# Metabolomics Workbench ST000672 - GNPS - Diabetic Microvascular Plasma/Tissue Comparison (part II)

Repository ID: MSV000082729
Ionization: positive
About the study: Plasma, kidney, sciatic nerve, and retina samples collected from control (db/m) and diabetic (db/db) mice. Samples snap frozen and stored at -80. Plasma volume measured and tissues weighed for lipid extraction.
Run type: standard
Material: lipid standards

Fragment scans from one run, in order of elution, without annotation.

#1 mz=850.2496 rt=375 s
100.113 | 3; 223.063 | 3; 266.998 | 5; 281.051 | 10; 297.082 | 3; 341.019 | 12; 355.070 | 34; 371.103 | 25; 415.037 | 2; 429.087 | 16; 445.117 | 17; 503.105 | 4; 519.130 | 2; 577.111 | 3; 579.533 | 21; 593.166 | 2; 719.606 | 2; 789.500 | 9; 790.499 | 63; 799.192 | 2; 815.216 | 15; 850.249 | 100

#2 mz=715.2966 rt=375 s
184.070 | 25; 325.335 | 100

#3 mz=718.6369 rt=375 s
86.098 | 2; 125.000 | 6; 184.073 | 100; 185.076 | 37; 700.581 | 11; 716.299 | 5

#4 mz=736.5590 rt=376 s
264.265 | 1; 294.283 | 2; 346.000 | 1; 346.029 | 1; 383.238 | 1; 432.214 | 1; 440.256 | 1; 469.807 | 3; 516.513 | 9; 517.520 | 1; 534.523 | 10; 535.520 | 1; 579.530 | 1; 666.451 | 1; 670.422 | 1; 696.456 | 4; 706.993 | 1; 707.027 | 7; 707.528 | 3; 734.207 | 1; 734.702 | 1; 736.562 | 100

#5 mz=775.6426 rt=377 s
184.073 | 23; 717.589 | 100; 775.639 | 14

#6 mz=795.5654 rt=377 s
262.051 | 23; 579.533 | 100; 739.580 | 2; 778.555 | 13; 795.563 | 73

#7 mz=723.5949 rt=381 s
510.522 | 2; 516.508 | 1; 534.526 | 1; 540.534 | 13; 664.523 | 27; 723.596 | 100

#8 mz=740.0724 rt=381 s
146.982 | 2; 556.506 | 56; 557.509 | 52; 680.496 | 85; 681.503 | 100; 740.074 | 8

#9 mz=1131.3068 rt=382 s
680.495 | 2; 681.489 | 6; 718.609 | 18; 718.626 | 4; 739.516 | 6; 739.546 | 11; 739.583 | 78; 740.578 | 30; 741.571 | 35; 1051.907 | 5; 1071.533 | 2; 1100.905 | 5; 1127.723 | 10; 1131.321 | 100

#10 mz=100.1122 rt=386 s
53.042 | 6; 55.057 | 100; 83.087 | 83; 100.114 | 89

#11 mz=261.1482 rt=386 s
59.061 | 4; 83.001 | 2; 88.115 | 18; 98.976 | 100; 99.006 | 10; 99.981 | 30; 140.002 | 32; 140.019 | 9; 141.003 | 33; 141.019 | 12; 141.040 | 24; 159.033 | 30; 160.001 | 27; 160.041 | 41; 201.060 | 37; 201.085 | 39

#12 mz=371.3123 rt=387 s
59.062 | 100; 59.072 | 45; 88.113 | 48; 89.121 | 16; 101.118 | 17; 102.131 | 6; 111.040 | 17; 111.050 | 12; 129.053 | 88; 141.068 | 13; 157.097 | 21; 259.197 | 62; 284.209 | 37; 311.047 | 39; 311.120 | 68

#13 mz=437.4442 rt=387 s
59.063 | 5; 88.113 | 92; 89.115 | 9; 149.023 | 100; 150.026 | 30; 167.033 | 15; 168.035 | 12; 256.961 | 14; 280.166 | 8; 350.367 | 17; 378.267 | 9; 378.282 | 22; 391.291 | 13; 392.287 | 88; 420.316 | 5

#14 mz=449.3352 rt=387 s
59.063 | 49; 449.338 | 100

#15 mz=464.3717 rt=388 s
74.098 | 44; 88.114 | 7; 289.176 | 1; 299.975 | 4; 429.087 | 3; 431.083 | 13; 447.122 | 12; 464.373 | 100

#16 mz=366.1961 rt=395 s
88.113 | 36; 201.045 | 16; 279.093 | 100; 282.178 | 2; 296.909 | 2; 331.957 | 2; 366.198 | 23

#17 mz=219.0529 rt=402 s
54.987 | 8; 98.976 | 100; 158.010 | 2; 158.996 | 10; 159.033 | 38; 203.145 | 3; 219.054 | 5

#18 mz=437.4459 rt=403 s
88.113 | 68; 149.023 | 63; 149.049 | 5; 150.025 | 52; 167.032 | 11; 256.963 | 14; 267.145 | 3; 279.144 | 7; 279.188 | 5; 350.338 | 28; 377.132 | 14; 377.196 | 17; 378.271 | 4; 392.287 | 100; 419.334 | 6; 419.371 | 4; 420.317 | 8; 420.338 | 6; 437.441 | 52

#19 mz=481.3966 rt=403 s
88.112 | 44; 89.113 | 13; 89.121 | 10; 90.124 | 2; 132.136 | 6; 256.994 | 36; 298.092 | 7; 413.264 | 5; 421.308 | 3; 464.125 | 9; 481.396 | 100

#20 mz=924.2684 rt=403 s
147.065 | 1; 207.031 | 1; 221.084 | 1; 223.063 | 3; 266.998 | 5; 281.050 | 9; 297.082 | 3; 341.017 | 12; 355.069 | 34; 371.100 | 32; 415.036 | 2; 429.088 | 28; 445.119 | 20; 503.104 | 5; 519.136 | 4; 577.125 | 1; 593.155 | 1; 651.144 | 1; 667.179 | 1; 873.199 | 1; 889.230 | 17; 924.266 | 100

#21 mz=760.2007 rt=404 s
73.050 | 1; 207.034 | 2; 223.064 | 6; 267.000 | 9; 281.048 | 10; 297.078 | 3; 339.038 | 2; 341.021 | 8; 355.070 | 51; 371.102 | 54; 373.076 | 2; 429.090 | 14; 445.121 | 11; 760.196 | 100

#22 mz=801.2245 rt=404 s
59.063 | 69; 59.074 | 20; 195.006 | 100; 392.297 | 27; 607.551 | 38; 607.570 | 38; 801.221 | 34

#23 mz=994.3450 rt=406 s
88.114 | 23; 818.610 | 1; 849.444 | 3; 874.428 | 2; 874.470 | 2; 934.353 | 5; 934.385 | 4; 994.337 | 100

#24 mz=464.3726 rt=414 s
74.099 | 68; 88.114 | 8; 102.127 | 3; 149.022 | 3; 223.064 | 2; 343.013 | 3; 391.282 | 2; 431.088 | 6; 447.113 | 5; 447.138 | 1; 447.357 | 2; 464.371 | 100

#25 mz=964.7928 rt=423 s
413.266 | 17; 574.517 | 100; 964.793 | 44

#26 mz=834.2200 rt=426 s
223.064 | 4; 266.992 | 3; 281.051 | 7; 297.092 | 7; 341.020 | 10; 355.070 | 30; 371.105 | 31; 415.044 | 3; 429.093 | 13; 445.111 | 9; 445.128 | 12; 474.988 | 2; 574.530 | 3; 834.221 | 100

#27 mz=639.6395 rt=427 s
88.114 | 61; 264.268 | 14; 282.281 | 2; 516.515 | 3; 534.521 | 40; 552.533 | 13; 639.637 | 100

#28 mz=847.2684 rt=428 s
264.270 | 2; 334.242 | 1; 523.476 | 3; 542.441 | 1; 542.478 | 1; 547.497 | 1; 562.497 | 2; 571.508 | 32; 572.012 | 7; 572.451 | 1; 574.525 | 1; 579.544 | 1; 787.411 | 1; 847.269 | 100

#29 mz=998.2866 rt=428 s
221.085 | 1; 223.064 | 1; 267.000 | 2; 281.051 | 7; 297.082 | 1; 341.018 | 7; 355.071 | 18; 371.101 | 19; 415.036 | 1; 429.088 | 15; 445.120 | 13; 503.105 | 8; 519.136 | 3; 593.160 | 1; 651.143 | 1; 725.153 | 1; 947.214 | 1; 963.252 | 11; 998.285 | 100

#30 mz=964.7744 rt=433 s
413.266 | 16; 574.515 | 100

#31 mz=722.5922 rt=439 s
579.532 | 12; 580.536 | 14; 581.540 | 100

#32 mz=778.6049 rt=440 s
59.064 | 2; 579.535 | 66; 720.551 | 33; 743.606 | 2; 778.607 | 100

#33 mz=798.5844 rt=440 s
113.133 | 3; 149.025 | 18; 167.034 | 2; 261.150 | 2; 279.158 | 11; 391.285 | 100; 579.523 | 7; 579.536 | 3; 737.442 | 2; 798.588 | 20

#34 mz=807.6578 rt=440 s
579.533 | 100; 720.552 | 64; 807.659 | 54

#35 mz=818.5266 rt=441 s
445.201 | 4; 488.249 | 3; 715.457 | 16; 758.501 | 100; 818.526 | 33

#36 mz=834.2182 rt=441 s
207.031 | 1; 223.063 | 3; 267.001 | 5; 281.052 | 8; 297.081 | 2; 341.018 | 8; 355.071 | 30; 371.100 | 34; 429.089 | 12; 445.119 | 13; 447.098 | 2; 503.107 | 1; 521.114 | 1; 579.539 | 1; 773.475 | 1; 774.457 | 1; 774.482 | 1; 831.509 | 1; 834.220 | 100

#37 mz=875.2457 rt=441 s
59.063 | 3; 59.073 | 1; 297.022 | 1; 492.348 | 4; 579.513 | 1; 579.540 | 2; 580.536 | 2; 605.271 | 1; 605.302 | 1; 762.608 | 4; 784.574 | 2; 815.434 | 2; 815.500 | 1; 840.520 | 2; 875.246 | 100

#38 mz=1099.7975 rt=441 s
184.073 | 1; 579.536 | 36; 580.515 | 4; 580.546 | 25; 581.530 | 1; 720.559 | 15; 720.597 | 1; 721.563 | 1; 722.595 | 1; 742.542 | 12; 758.475 | 3; 762.566 | 2; 762.609 | 2; 763.611 | 4; 784.601 | 11; 785.608 | 2; 851.419 | 2; 851.471 | 1; 1099.796 | 100

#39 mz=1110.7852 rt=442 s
579.538 | 34; 581.184 | 1; 601.510 | 5; 601.526 | 1; 699.497 | 5; 720.509 | 2; 720.557 | 40; 737.435 | 2; 742.537 | 34; 742.586 | 2; 743.495 | 3; 743.538 | 19; 762.601 | 4; 763.578 | 1; 763.617 | 3; 764.534 | 1; 768.599 | 6; 784.551 | 2; 784.568 | 3; 784.584 | 4; 899.542 | 2; 1110.793 | 100

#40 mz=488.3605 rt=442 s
59.063 | 1; 88.108 | 1; 88.125 | 2; 89.062 | 2; 98.097 | 3; 121.063 | 4; 123.084 | 1; 133.087 | 5; 165.091 | 2; 177.108 | 2; 209.119 | 3; 233.206 | 1; 271.151 | 1; 277.216 | 6; 315.186 | 2; 359.203 | 16; 471.328 | 27; 488.355 | 100

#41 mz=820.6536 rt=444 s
184.073 | 12; 762.598 | 100; 820.651 | 19

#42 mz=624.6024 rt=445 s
59.063 | 15; 88.111 | 2; 264.282 | 1; 297.278 | 3; 309.208 | 1; 311.300 | 1; 537.298 | 5; 548.545 | 3; 624.601 | 100

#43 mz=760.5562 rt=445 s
184.075 | 6; 309.214 | 2; 370.311 | 3; 445.189 | 5; 445.211 | 2; 492.335 | 3; 492.354 | 5; 579.532 | 30; 580.533 | 6; 603.907 | 3; 625.411 | 2; 628.243 | 3; 671.306 | 3; 699.354 | 2; 739.009 | 2; 739.041 | 3; 739.060 | 3; 739.522 | 6; 758.143 | 5; 758.502 | 3; 758.536 | 2; 760.547 | 100

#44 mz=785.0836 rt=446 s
146.982 | 17; 455.252 | 4; 579.532 | 23; 580.537 | 17; 601.513 | 58; 602.516 | 58; 725.506 | 85; 726.509 | 100; 783.079 | 5; 785.083 | 41

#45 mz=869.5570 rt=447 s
579.538 | 3; 601.516 | 7; 725.508 | 13; 784.581 | 71; 869.559 | 100

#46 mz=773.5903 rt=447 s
146.983 | 2; 184.072 | 17; 492.336 | 2; 579.531 | 4; 601.517 | 10; 725.511 | 14; 726.516 | 4; 762.600 | 100; 763.589 | 7; 763.618 | 6; 773.590 | 16

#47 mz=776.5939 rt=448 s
439.276 | 3; 445.199 | 2; 579.536 | 20; 580.548 | 3; 585.544 | 4; 601.513 | 12; 709.529 | 11; 716.456 | 11; 725.497 | 5; 725.520 | 6; 726.513 | 5; 767.603 | 10; 768.606 | 100; 769.596 | 7; 769.619 | 7; 776.593 | 77

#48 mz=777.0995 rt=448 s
146.980 | 4; 492.347 | 5; 579.511 | 4; 579.537 | 16; 580.525 | 12; 580.549 | 8; 602.502 | 4; 709.530 | 14; 725.504 | 21; 726.504 | 3; 726.514 | 6; 768.565 | 4; 768.601 | 81; 769.572 | 3; 769.615 | 79; 769.654 | 3; 770.621 | 13; 777.095 | 100

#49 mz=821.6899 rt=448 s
184.073 | 12; 762.598 | 7; 763.602 | 100

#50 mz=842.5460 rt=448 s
146.980 | 1; 579.538 | 2; 601.509 | 5; 725.507 | 11; 784.585 | 51; 792.538 | 1; 842.541 | 100

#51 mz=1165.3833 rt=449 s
579.540 | 3; 601.517 | 3; 725.510 | 11; 726.501 | 2; 784.583 | 100; 785.586 | 19; 1165.376 | 51

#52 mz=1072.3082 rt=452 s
221.085 | 1; 223.063 | 1; 266.998 | 2; 281.051 | 4; 295.102 | 1; 297.081 | 1; 341.019 | 4; 355.070 | 15; 371.101 | 13; 415.039 | 1; 429.088 | 10; 445.121 | 10; 503.107 | 5; 519.145 | 2; 577.126 | 1; 784.574 | 1; 815.217 | 1; 1021.233 | 1; 1037.274 | 10; 1068.899 | 1; 1072.308 | 100

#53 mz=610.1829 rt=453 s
73.049 | 1; 147.066 | 2; 221.084 | 10; 266.998 | 11; 281.051 | 11; 326.965 | 2; 355.070 | 54; 371.100 | 2; 400.982 | 6; 415.038 | 5; 489.051 | 2; 577.124 | 3; 610.184 | 100

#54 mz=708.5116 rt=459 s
439.199 | 3; 495.262 | 18; 551.327 | 20; 593.542 | 2; 607.390 | 28; 663.450 | 59; 691.455 | 2; 708.509 | 100

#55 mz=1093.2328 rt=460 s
784.561 | 2; 1033.401 | 4; 1093.226 | 100

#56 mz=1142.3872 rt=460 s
88.114 | 18; 751.586 | 5; 752.533 | 8; 784.571 | 8; 1082.380 | 9; 1082.454 | 7; 1082.526 | 5; 1082.615 | 3; 1107.281 | 9; 1107.320 | 9; 1112.397 | 4; 1142.385 | 100

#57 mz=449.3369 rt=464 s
59.063 | 61; 449.338 | 100

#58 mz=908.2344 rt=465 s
147.064 | 1; 207.033 | 1; 223.064 | 2; 266.996 | 3; 281.052 | 7; 297.082 | 2; 299.059 | 1; 341.017 | 8; 355.070 | 25; 371.100 | 25; 415.031 | 1; 429.088 | 13; 445.118 | 17; 447.102 | 1; 503.111 | 2; 519.140 | 3; 521.117 | 1; 848.543 | 1; 908.236 | 100

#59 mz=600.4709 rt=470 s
89.062 | 2; 127.112 | 2; 133.085 | 5; 177.114 | 3; 183.173 | 2; 210.108 | 1; 283.089 | 1; 327.253 | 20; 355.283 | 11; 383.316 | 45; 411.342 | 3; 413.288 | 1; 415.252 | 26; 439.377 | 46; 467.410 | 7; 495.439 | 10; 505.151 | 3; 583.426 | 2; 583.450 | 2; 583.501 | 1; 598.606 | 2; 600.471 | 100

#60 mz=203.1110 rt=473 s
71.951 | 2; 82.999 | 100; 101.009 | 67; 101.950 | 30; 102.090 | 7; 102.131 | 6; 111.006 | 3; 142.975 | 6; 143.020 | 16; 143.055 | 61; 161.065 | 12; 161.094 | 4; 161.970 | 3; 173.100 | 2; 186.114 | 10; 203.112 | 44
